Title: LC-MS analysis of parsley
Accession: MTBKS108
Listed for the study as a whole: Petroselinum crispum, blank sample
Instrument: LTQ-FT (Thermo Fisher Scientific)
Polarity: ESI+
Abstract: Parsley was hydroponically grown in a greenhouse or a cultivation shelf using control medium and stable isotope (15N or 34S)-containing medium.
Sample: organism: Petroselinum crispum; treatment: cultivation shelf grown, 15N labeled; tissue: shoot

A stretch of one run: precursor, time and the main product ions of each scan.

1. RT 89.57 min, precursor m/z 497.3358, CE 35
185.100 Th, 26; 479.392 Th, 100

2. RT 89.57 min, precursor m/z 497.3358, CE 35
185.048 Th, 43; 186.121 Th, 4; 479.462 Th, 100; 480.461 Th, 49

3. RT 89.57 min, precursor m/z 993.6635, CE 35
419.447 Th, 1; 479.350 Th, 43; 496.672 Th, 10; 497.420 Th, 100; 498.490 Th, 2; 511.428 Th, 8; 600.630 Th, 2; 601.415 Th, 8; 933.710 Th, 1

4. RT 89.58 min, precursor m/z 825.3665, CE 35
271.073 Th, 100; 313.225 Th, 3; 369.334 Th, 2; 379.099 Th, 2; 403.241 Th, 2; 511.583 Th, 1; 512.519 Th, 2; 513.551 Th, 3; 657.584 Th, 2; 675.405 Th, 6; 693.390 Th, 63; 807.599 Th, 2

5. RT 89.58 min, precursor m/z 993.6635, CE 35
419.315 Th, 2; 479.419 Th, 37; 480.505 Th, 6; 497.426 Th, 100; 498.494 Th, 15; 511.455 Th, 7; 601.341 Th, 9; 602.486 Th, 1; 933.652 Th, 2; 934.591 Th, 1

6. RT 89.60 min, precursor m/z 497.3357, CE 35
185.073 Th, 35; 479.394 Th, 100

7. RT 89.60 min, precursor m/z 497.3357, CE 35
185.007 Th, 39; 186.083 Th, 3; 479.461 Th, 100; 480.398 Th, 39

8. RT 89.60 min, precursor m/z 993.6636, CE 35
479.376 Th, 36; 497.361 Th, 100; 510.925 Th, 1; 511.569 Th, 6; 600.717 Th, 3; 601.455 Th, 5; 933.621 Th, 1

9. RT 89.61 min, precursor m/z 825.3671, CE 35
271.104 Th, 100; 301.279 Th, 1; 313.143 Th, 4; 379.156 Th, 2; 403.267 Th, 2; 511.543 Th, 3; 512.431 Th, 3; 513.490 Th, 4; 675.233 Th, 6; 693.373 Th, 57; 807.651 Th, 1

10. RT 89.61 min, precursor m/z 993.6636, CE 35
419.411 Th, 1; 479.455 Th, 42; 480.425 Th, 8; 496.788 Th, 6; 497.425 Th, 100; 498.480 Th, 21; 511.431 Th, 7; 601.315 Th, 11; 602.420 Th, 2; 933.662 Th, 2

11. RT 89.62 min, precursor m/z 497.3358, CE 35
184.150 Th, 1; 185.045 Th, 30; 478.697 Th, 7; 479.405 Th, 100

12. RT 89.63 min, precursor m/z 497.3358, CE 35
185.028 Th, 44; 186.098 Th, 4; 479.418 Th, 100; 480.446 Th, 50

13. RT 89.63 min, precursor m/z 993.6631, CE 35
419.340 Th, 2; 478.560 Th, 2; 479.468 Th, 31; 497.357 Th, 100; 498.399 Th, 1; 510.928 Th, 2; 511.546 Th, 4; 601.410 Th, 8; 933.592 Th, 1

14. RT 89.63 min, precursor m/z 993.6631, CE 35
419.392 Th, 1; 479.426 Th, 41; 480.403 Th, 6; 497.410 Th, 100; 498.441 Th, 15; 511.399 Th, 6; 601.341 Th, 8; 933.523 Th, 1

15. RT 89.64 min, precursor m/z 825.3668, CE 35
271.084 Th, 100; 283.127 Th, 1; 313.186 Th, 3; 369.395 Th, 1; 379.253 Th, 2; 403.236 Th, 2; 511.587 Th, 1; 512.377 Th, 3; 513.451 Th, 3; 657.498 Th, 1; 675.359 Th, 6; 693.253 Th, 57; 807.686 Th, 1

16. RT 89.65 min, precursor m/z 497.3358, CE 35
185.021 Th, 33; 479.452 Th, 100

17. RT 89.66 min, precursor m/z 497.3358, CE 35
185.018 Th, 43; 186.084 Th, 5; 479.432 Th, 100; 480.528 Th, 52

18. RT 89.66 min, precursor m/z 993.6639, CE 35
479.376 Th, 43; 496.654 Th, 9; 497.412 Th, 100; 511.504 Th, 6; 601.286 Th, 8; 933.785 Th, 2

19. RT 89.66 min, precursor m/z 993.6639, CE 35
479.370 Th, 37; 480.481 Th, 7; 497.404 Th, 100; 498.375 Th, 15; 511.438 Th, 8; 512.662 Th, 1; 600.729 Th, 1; 601.422 Th, 8; 602.320 Th, 1; 933.740 Th, 2

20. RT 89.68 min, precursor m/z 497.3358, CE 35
184.147 Th, 2; 185.051 Th, 29; 479.386 Th, 100

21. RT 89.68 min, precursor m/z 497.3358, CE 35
185.040 Th, 44; 186.113 Th, 4; 479.441 Th, 100; 480.454 Th, 43

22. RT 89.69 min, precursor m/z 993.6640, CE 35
419.373 Th, 1; 478.442 Th, 2; 479.428 Th, 38; 497.381 Th, 100; 498.283 Th, 1; 511.488 Th, 8; 600.817 Th, 2; 601.467 Th, 5; 933.737 Th, 2

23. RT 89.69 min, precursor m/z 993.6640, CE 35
419.340 Th, 1; 479.435 Th, 37; 480.534 Th, 8; 497.441 Th, 100; 498.518 Th, 17; 511.370 Th, 9; 601.339 Th, 9; 602.432 Th, 2; 933.436 Th, 2

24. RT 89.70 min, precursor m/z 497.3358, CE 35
185.050 Th, 36; 186.058 Th, 12; 187.101 Th, 3; 480.401 Th, 100; 481.498 Th, 49

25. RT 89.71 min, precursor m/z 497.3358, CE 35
185.068 Th, 33; 479.365 Th, 100

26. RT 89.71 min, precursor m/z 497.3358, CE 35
185.019 Th, 42; 186.104 Th, 3; 479.442 Th, 100; 480.445 Th, 48

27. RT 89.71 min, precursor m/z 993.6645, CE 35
419.335 Th, 1; 479.488 Th, 38; 497.363 Th, 100; 498.367 Th, 2; 511.475 Th, 6; 600.428 Th, 1; 601.416 Th, 7; 933.700 Th, 2; 975.549 Th, 1

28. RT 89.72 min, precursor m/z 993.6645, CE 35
419.290 Th, 1; 479.432 Th, 39; 480.428 Th, 5; 497.411 Th, 100; 498.445 Th, 15; 511.443 Th, 7; 512.478 Th, 1; 601.317 Th, 8; 602.367 Th, 1; 933.710 Th, 2

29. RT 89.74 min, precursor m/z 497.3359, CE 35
184.415 Th, 3; 185.097 Th, 31; 478.502 Th, 5; 479.446 Th, 100

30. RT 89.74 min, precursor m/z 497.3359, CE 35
185.024 Th, 44; 186.125 Th, 4; 479.467 Th, 100; 480.416 Th, 56
